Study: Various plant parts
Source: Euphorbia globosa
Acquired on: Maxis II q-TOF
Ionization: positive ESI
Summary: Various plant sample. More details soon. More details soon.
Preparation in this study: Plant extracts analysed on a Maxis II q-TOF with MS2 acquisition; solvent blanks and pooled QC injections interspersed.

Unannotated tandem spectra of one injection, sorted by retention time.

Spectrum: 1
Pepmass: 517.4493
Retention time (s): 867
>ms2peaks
149.1320(283)
161.1320(161)
163.1475(238)
205.1955(143)
207.1759(217)
217.1956(152)
219.2098(184)
231.2104(192)
381.3484(267)
421.3844(394)
422.3877(183)
439.3918(1000)
440.3960(389)
479.3828(176)

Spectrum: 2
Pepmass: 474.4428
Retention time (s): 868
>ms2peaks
95.0848(106)
109.1003(100)
123.1164(134)
149.1311(109)
163.1498(124)
177.1634(103)
189.1642(110)
193.1965(122)
205.1939(106)
219.2113(162)
421.3816(582)
422.3849(206)
439.3932(1000)
440.3947(341)

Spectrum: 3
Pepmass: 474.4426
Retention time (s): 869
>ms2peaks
123.1167(108)
149.1331(116)
161.1327(98)
163.1483(107)
175.1485(96)
189.1659(99)
193.1963(94)
203.1807(106)
219.2106(157)
231.2131(94)
421.3833(709)
422.3850(269)
439.3927(1000)
440.3946(393)

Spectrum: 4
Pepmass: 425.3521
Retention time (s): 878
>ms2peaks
81.0688(39)
95.0859(47)
109.1010(53)
135.1167(48)
137.1336(41)
149.1316(72)
163.1469(98)
164.0847(48)
165.0912(1000)
166.0949(122)
191.1796(70)
203.1050(61)
205.1222(183)
205.1958(45)

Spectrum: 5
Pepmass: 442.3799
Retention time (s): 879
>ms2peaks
81.0695(30)
109.1007(25)
137.1323(58)
149.1327(36)
163.1483(25)
165.0919(1000)
166.0946(126)
179.1066(36)
191.1796(34)
205.1228(163)
205.1959(39)
233.1542(35)
425.3417(112)
426.3452(40)

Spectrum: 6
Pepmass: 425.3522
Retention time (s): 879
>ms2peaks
81.0689(37)
109.1012(38)
123.1159(28)
137.1321(33)
149.1326(57)
163.1484(77)
165.0916(1000)
166.0950(133)
179.1081(39)
191.1792(49)
203.1062(33)
205.1232(156)
205.1958(45)
247.2417(37)

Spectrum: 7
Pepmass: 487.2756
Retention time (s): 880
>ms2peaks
109.1013(46)
123.1171(60)
137.1323(96)
165.0906(1000)
166.0982(124)
191.1784(96)
205.1238(116)
205.1951(46)
209.0987(373)
249.1299(90)
323.1783(97)
425.3418(217)
426.3523(101)
469.3403(69)

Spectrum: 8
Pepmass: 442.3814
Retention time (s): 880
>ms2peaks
81.0694(22)
137.1325(44)
149.1325(28)
165.0930(1000)
166.0949(97)
179.1073(32)
191.1798(28)
205.1232(129)
205.1957(33)
206.1262(21)
233.1542(32)
301.2169(21)
425.3422(100)
426.3447(37)

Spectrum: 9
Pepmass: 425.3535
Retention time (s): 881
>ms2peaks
109.1001(27)
137.1320(20)
149.1326(46)
163.1485(85)
165.0919(1000)
166.0948(119)
177.1633(19)
179.1066(43)
191.1797(39)
205.1225(152)
205.1952(35)
206.1259(20)
233.1550(23)
247.2413(36)

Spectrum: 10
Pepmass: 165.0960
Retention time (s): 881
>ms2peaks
81.0684(47)
109.1009(209)
119.0853(127)
122.0722(124)
124.0864(40)
137.0965(1000)
138.0994(78)

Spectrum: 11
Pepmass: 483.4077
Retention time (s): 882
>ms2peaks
109.1001(64)
137.1326(65)
165.0914(1000)
191.1824(85)
205.1220(186)
205.1943(56)
208.1033(112)
209.0987(241)
301.2158(59)
423.3572(69)
424.3335(950)
425.3400(589)
426.3405(124)
469.3528(94)

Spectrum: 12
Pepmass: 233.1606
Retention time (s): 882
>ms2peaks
137.0997(12)
165.0912(1000)
166.0938(90)
187.8837(32)
205.1226(126)
210.9008(57)

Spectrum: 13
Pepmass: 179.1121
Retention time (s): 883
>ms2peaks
105.0687(172)
109.1017(201)
123.1154(148)
133.0626(150)
133.1008(141)
136.0847(170)
137.0639(85)
137.0957(110)
146.0750(249)
151.1114(479)
161.0663(72)
161.0970(1000)
162.0966(135)
164.0813(70)

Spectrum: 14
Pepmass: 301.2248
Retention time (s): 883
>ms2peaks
89.0598(16)
137.0965(32)
149.1280(35)
165.0914(1000)
166.0945(130)
177.0926(49)
179.1104(22)
189.0913(45)
191.1080(50)
205.1212(126)
206.1235(18)
217.1221(19)
231.1360(22)
283.1695(18)

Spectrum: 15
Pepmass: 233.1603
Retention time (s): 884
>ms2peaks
165.0910(1000)
166.0931(122)
187.8829(40)
205.1239(160)
206.1260(10)
210.8998(81)
215.1393(16)
216.0614(10)
220.8964(35)

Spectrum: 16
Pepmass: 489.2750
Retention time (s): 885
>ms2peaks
93.0704(14)
137.1305(16)
191.1817(17)
205.1185(13)
207.1718(16)
323.1822(59)
325.1719(18)
411.3874(13)
455.3954(17)
457.3840(14)
471.3826(28)
475.4061(83)
487.2615(1000)
487.3397(47)

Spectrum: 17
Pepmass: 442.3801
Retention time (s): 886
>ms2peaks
81.0689(26)
109.1001(34)
137.1328(51)
149.1316(26)
165.0917(1000)
166.0941(139)
179.1059(32)
191.1794(37)
205.1217(174)
205.1946(38)
206.1272(26)
233.1531(46)
425.3403(126)
426.3402(41)

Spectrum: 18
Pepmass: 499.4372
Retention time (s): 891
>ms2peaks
125.0947(138)
167.0337(382)
185.0427(192)
191.1780(125)
231.2107(153)
241.1058(210)
297.1710(136)
353.2355(142)
423.3619(1000)
424.3669(287)
441.2947(118)
441.3725(608)
442.3722(167)
483.3726(239)

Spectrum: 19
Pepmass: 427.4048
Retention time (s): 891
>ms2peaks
109.1010(662)
123.1155(293)
137.1323(287)
149.1304(231)
163.1482(240)
165.0919(1000)
177.1639(276)
189.1636(222)
191.1808(354)
205.1941(193)
217.1974(295)
235.2053(235)
409.3857(488)
425.3403(498)

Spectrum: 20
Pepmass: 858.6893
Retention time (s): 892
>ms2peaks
261.2227(11)
279.2318(11)
660.5903(177)
661.5964(73)
662.6017(17)
678.6022(1000)
679.6053(448)
679.7031(12)
680.6063(94)
681.6127(11)
696.6124(29)
840.6531(118)
841.6582(55)

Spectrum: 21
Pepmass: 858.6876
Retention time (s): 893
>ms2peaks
261.2217(19)
660.5922(179)
661.5941(75)
662.5936(16)
678.6031(1000)
679.6050(436)
680.6099(82)
696.6122(19)
840.6528(132)
841.6601(62)
842.6526(11)

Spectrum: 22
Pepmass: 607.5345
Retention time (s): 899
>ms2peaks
95.0844(100)
109.1007(132)
123.1164(90)
135.1167(136)
149.1320(233)
177.1646(191)
191.1794(423)
203.1794(202)
205.1940(206)
217.1949(235)
219.2097(149)
327.3053(163)
409.3829(1000)
410.3874(157)

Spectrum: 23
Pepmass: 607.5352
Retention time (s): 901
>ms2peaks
95.0858(152)
109.0997(170)
135.1191(136)
149.1330(141)
163.1478(107)
177.1633(142)
191.1797(491)
203.1796(232)
205.1957(215)
217.1939(177)
219.2092(114)
327.3029(122)
409.3827(1000)
410.3876(124)

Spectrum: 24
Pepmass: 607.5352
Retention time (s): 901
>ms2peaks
109.1007(182)
121.1020(91)
135.1150(80)
149.1323(153)
177.1653(130)
189.1650(81)
191.1802(467)
203.1788(196)
205.1959(251)
217.1955(152)
219.2114(83)
327.3074(154)
409.3819(1000)
410.3838(191)

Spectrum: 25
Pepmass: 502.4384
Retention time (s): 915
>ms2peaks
137.1338(79)
151.1498(69)
177.1656(43)
191.1791(67)
193.1945(48)
217.1948(55)
367.3371(156)
368.3416(45)
407.3696(103)
408.3709(46)
423.3640(52)
425.3781(1000)
426.3792(360)
427.3856(61)

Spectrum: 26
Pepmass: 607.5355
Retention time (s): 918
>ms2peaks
109.1008(149)
121.1012(77)
135.1171(118)
149.1310(138)
163.1475(72)
177.1636(140)
189.1653(86)
191.1797(336)
203.1805(263)
205.1959(192)
217.1951(178)
327.3052(111)
409.3818(1000)
410.3856(138)

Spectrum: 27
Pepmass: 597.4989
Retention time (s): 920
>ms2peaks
163.1122(36)
190.1212(40)
192.1374(87)
236.1305(49)
262.1084(130)
264.1237(1000)
265.1268(174)
280.1170(51)
282.1345(330)
283.1356(51)
336.1794(74)
338.1958(419)
339.1987(87)
394.2625(40)

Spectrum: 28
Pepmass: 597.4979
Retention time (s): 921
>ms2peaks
190.1204(65)
192.1395(105)
236.1281(52)
262.1084(106)
264.1231(1000)
265.1273(138)
280.1191(45)
282.1330(329)
283.1371(37)
336.1824(48)
338.1975(484)
339.1967(96)
394.2581(40)
450.3192(35)

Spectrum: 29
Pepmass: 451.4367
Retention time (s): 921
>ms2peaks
109.1035(242)
114.9130(177)
133.0845(194)
149.1325(153)
164.9230(157)
207.2133(240)
233.1623(181)
283.1762(155)
379.2946(245)
393.3698(712)
422.3142(1000)
435.2947(155)
435.3924(146)
449.3759(223)

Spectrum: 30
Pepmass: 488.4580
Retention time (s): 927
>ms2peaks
135.1163(84)
137.1321(112)
147.1160(77)
149.1314(100)
177.1644(84)
189.1637(87)
219.1768(76)
297.2575(136)
329.2843(97)
355.2969(75)
435.3990(633)
436.4003(228)
453.4091(1000)
454.4112(310)

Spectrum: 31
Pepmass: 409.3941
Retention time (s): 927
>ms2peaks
95.0851(334)
109.1008(587)
121.1010(248)
123.1165(320)
135.1166(366)
149.1324(663)
163.1477(366)
177.1639(325)
189.1644(255)
191.1797(1000)
203.1800(823)
205.1953(631)
217.1952(538)
327.3030(235)

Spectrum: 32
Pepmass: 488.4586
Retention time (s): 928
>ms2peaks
95.0847(78)
137.1315(102)
149.1325(87)
189.1635(84)
203.1783(71)
259.2390(70)
297.2574(104)
329.2834(81)
337.2881(68)
355.2981(69)
435.3988(644)
436.4015(216)
453.4091(1000)
454.4124(370)

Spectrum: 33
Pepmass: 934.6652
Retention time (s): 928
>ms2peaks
259.1699(195)
415.1756(183)
471.2372(256)
527.3001(589)
528.3049(180)
581.2375(173)
637.2999(403)
693.3620(671)
694.3676(261)
731.4143(170)
749.4243(1000)
750.4260(439)
805.4871(305)
806.4899(147)

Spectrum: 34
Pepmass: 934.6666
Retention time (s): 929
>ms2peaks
415.1762(145)
471.2379(208)
527.3007(442)
528.3027(142)
581.2384(152)
637.3005(348)
638.3040(132)
693.3636(573)
694.3672(244)
731.4148(170)
749.4269(1000)
750.4299(402)
805.4880(262)
806.4903(137)

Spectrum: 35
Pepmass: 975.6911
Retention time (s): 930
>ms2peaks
163.1067(328)
205.1207(595)
219.1763(358)
261.1799(476)
409.3802(361)
471.2447(322)
486.3577(251)
493.4035(408)
693.3624(343)
718.3705(305)
750.4377(275)
796.6400(361)
814.6555(1000)
814.7395(334)

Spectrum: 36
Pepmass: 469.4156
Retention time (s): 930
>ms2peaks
95.0843(188)
109.1009(208)
123.1158(100)
135.1167(69)
149.1322(177)
163.1474(168)
191.1795(1000)
192.1834(169)
203.1808(92)
205.1962(343)
219.2106(712)
220.2136(139)
409.3825(383)
410.3846(109)

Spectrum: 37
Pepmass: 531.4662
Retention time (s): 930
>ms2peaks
137.1317(301)
149.1318(201)
161.1313(180)
163.1481(285)
191.1806(183)
207.1729(178)
219.2103(173)
355.3025(197)
395.3676(187)
409.3828(415)
410.3875(390)
435.3951(345)
453.4099(1000)
454.4105(401)

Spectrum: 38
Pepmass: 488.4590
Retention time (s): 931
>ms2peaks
109.1001(89)
137.1325(163)
149.1328(99)
163.1475(95)
191.1796(135)
219.2111(130)
259.2421(108)
297.2573(99)
409.3820(571)
410.3857(282)
435.3979(612)
436.4004(238)
453.4089(1000)
454.4119(407)

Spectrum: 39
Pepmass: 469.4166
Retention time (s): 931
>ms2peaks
95.0849(158)
109.1003(241)
123.1157(134)
149.1323(132)
163.1483(158)
191.1798(1000)
192.1834(139)
203.1796(89)
205.1954(358)
217.1941(89)
219.2110(724)
220.2134(146)
409.3824(392)
410.3848(132)

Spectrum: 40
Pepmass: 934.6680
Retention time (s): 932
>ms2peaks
415.1756(149)
471.2367(231)
527.2998(555)
528.3024(181)
581.2369(190)
583.3624(139)
637.3004(404)
693.3622(668)
694.3657(280)
731.4150(166)
749.4258(1000)
750.4277(479)
805.4868(324)
806.4901(161)

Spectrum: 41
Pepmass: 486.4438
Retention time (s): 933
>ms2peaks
137.1321(117)
149.1319(71)
163.1490(71)
191.1789(218)
203.1795(68)
205.1953(81)
219.2108(201)
259.2411(95)
409.3826(1000)
410.3855(384)
435.3987(204)
453.4078(395)
454.4108(75)
469.4027(153)

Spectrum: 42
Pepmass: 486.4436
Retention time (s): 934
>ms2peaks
109.1010(71)
137.1319(120)
149.1321(72)
163.1480(64)
191.1794(216)
205.1939(82)
219.2106(188)
259.2426(84)
409.3826(1000)
410.3847(348)
435.3970(170)
453.4080(286)
469.4020(153)
470.4066(64)

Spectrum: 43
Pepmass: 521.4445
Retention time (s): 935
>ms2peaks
133.0886(144)
139.0778(52)
167.1042(63)
177.0918(325)
399.3636(54)
417.3799(76)
427.3626(104)
445.3712(533)
445.4128(66)
463.3768(1000)
464.3770(192)
503.3086(50)
519.3474(57)
519.3887(64)

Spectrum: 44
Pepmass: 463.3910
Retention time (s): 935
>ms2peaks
125.0656(59)
137.0580(81)
139.0754(205)
167.0690(130)
177.0915(668)
193.0823(54)
197.0777(57)
217.1191(53)
399.3646(118)
403.3490(124)
417.3720(93)
427.3611(241)
445.3679(1000)
446.3690(298)

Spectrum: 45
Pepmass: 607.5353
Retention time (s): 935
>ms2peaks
95.0843(100)
109.1003(128)
135.1156(94)
149.1315(131)
163.1471(79)
177.1641(98)
189.1640(81)
191.1785(396)
203.1797(267)
205.1951(236)
217.1944(126)
219.2129(90)
409.3815(1000)
410.3853(179)

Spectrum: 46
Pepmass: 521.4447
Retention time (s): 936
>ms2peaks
88.0714(72)
95.0479(57)
127.0758(45)
139.0732(88)
167.0717(44)
177.0928(234)
399.3596(43)
410.3911(53)
427.3595(46)
445.3678(582)
446.3795(63)
463.3777(1000)
464.3830(187)
519.3646(112)

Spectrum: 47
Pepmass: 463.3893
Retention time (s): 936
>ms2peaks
137.0604(107)
139.0743(235)
165.0941(90)
167.0703(147)
177.0923(693)
179.0709(122)
203.1041(91)
307.2979(84)
385.3409(81)
399.3632(105)
403.3639(94)
427.3546(218)
445.3661(1000)
446.3753(345)

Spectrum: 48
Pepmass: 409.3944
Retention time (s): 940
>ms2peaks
95.0846(232)
109.1008(463)
121.1008(163)
123.1167(213)
135.1161(281)
137.1321(156)
149.1323(551)
163.1482(250)
177.1637(188)
191.1800(1000)
203.1801(530)
205.1953(677)
217.1951(366)
219.2106(217)

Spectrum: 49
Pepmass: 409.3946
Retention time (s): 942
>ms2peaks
95.0846(248)
109.1005(420)
121.1003(149)
123.1167(223)
135.1159(302)
149.1323(522)
163.1477(221)
177.1647(190)
191.1799(1000)
192.1822(148)
203.1801(530)
205.1952(700)
217.1953(343)
219.2113(214)

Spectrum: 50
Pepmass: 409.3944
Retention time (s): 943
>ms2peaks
95.0853(253)
109.1005(331)
121.1013(189)
123.1168(207)
135.1162(261)
149.1325(522)
163.1484(261)
177.1645(195)
191.1798(1000)
192.1838(150)
203.1805(545)
205.1955(687)
217.1962(378)
219.2105(225)

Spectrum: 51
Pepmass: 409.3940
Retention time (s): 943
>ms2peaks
95.0844(237)
109.1010(342)
121.1006(160)
123.1162(210)
135.1166(236)
137.1317(150)
149.1324(552)
163.1487(216)
177.1645(166)
191.1801(1000)
203.1795(458)
205.1960(648)
217.1954(312)
219.2118(199)

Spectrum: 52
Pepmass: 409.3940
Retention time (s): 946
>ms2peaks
95.0849(232)
109.1008(399)
123.1165(229)
135.1166(279)
137.1326(151)
149.1324(569)
163.1482(231)
177.1648(144)
191.1794(1000)
192.1841(176)
203.1795(513)
205.1954(739)
217.1949(334)
219.2101(224)

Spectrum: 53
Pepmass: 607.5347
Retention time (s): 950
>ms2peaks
95.0852(81)
109.1013(152)
123.1155(70)
135.1172(87)
149.1326(174)
189.1646(52)
191.1801(591)
203.1802(135)
205.1956(305)
217.1951(147)
219.2112(86)
271.2414(54)
409.3835(1000)
410.3853(168)

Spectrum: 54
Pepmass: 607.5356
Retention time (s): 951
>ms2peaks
95.0852(67)
109.0998(120)
123.1177(72)
149.1325(169)
163.1481(67)
177.1633(51)
189.1644(67)
191.1797(516)
203.1809(192)
205.1959(299)
217.1960(131)
276.1218(54)
409.3815(1000)
410.3846(191)

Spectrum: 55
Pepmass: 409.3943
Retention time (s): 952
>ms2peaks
95.0848(245)
109.1005(331)
121.1009(137)
123.1167(200)
135.1155(203)
137.1322(122)
149.1326(470)
163.1481(196)
191.1801(1000)
192.1828(133)
203.1797(375)
205.1958(664)
217.1953(251)
219.2109(222)

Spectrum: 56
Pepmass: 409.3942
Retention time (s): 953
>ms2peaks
95.0849(232)
109.1007(349)
121.1014(140)
123.1166(192)
135.1162(246)
137.1325(134)
149.1323(495)
163.1480(206)
191.1798(1000)
192.1825(132)
203.1794(348)
205.1955(690)
217.1958(275)
219.2110(257)

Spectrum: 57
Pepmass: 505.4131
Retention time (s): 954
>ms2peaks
217.1219(128)
245.1194(114)
329.2462(118)
375.2518(94)
426.3792(178)
427.3882(52)
427.4030(51)
471.4015(109)
487.3782(229)
488.3870(70)
489.4142(1000)
490.4179(405)
490.4869(51)
491.4187(76)

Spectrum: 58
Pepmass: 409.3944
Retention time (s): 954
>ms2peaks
95.0852(221)
109.1009(383)
121.1003(172)
123.1164(193)
135.1165(177)
137.1329(115)
149.1324(504)
163.1483(252)
191.1801(1000)
192.1836(151)
203.1803(346)
205.1953(681)
217.1959(274)
219.2111(284)

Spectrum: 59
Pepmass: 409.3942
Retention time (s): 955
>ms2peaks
95.0848(214)
109.1003(344)
121.1003(146)
123.1172(208)
135.1165(255)
137.1321(149)
149.1324(512)
163.1480(200)
191.1797(1000)
192.1837(156)
203.1794(344)
205.1955(661)
217.1951(290)
219.2107(299)

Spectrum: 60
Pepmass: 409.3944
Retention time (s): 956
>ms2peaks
95.0849(252)
109.1004(326)
121.1010(142)
123.1163(205)
135.1158(235)
137.1320(116)
149.1323(504)
163.1481(210)
191.1799(1000)
192.1829(152)
203.1797(339)
205.1957(728)
217.1960(256)
219.2109(306)
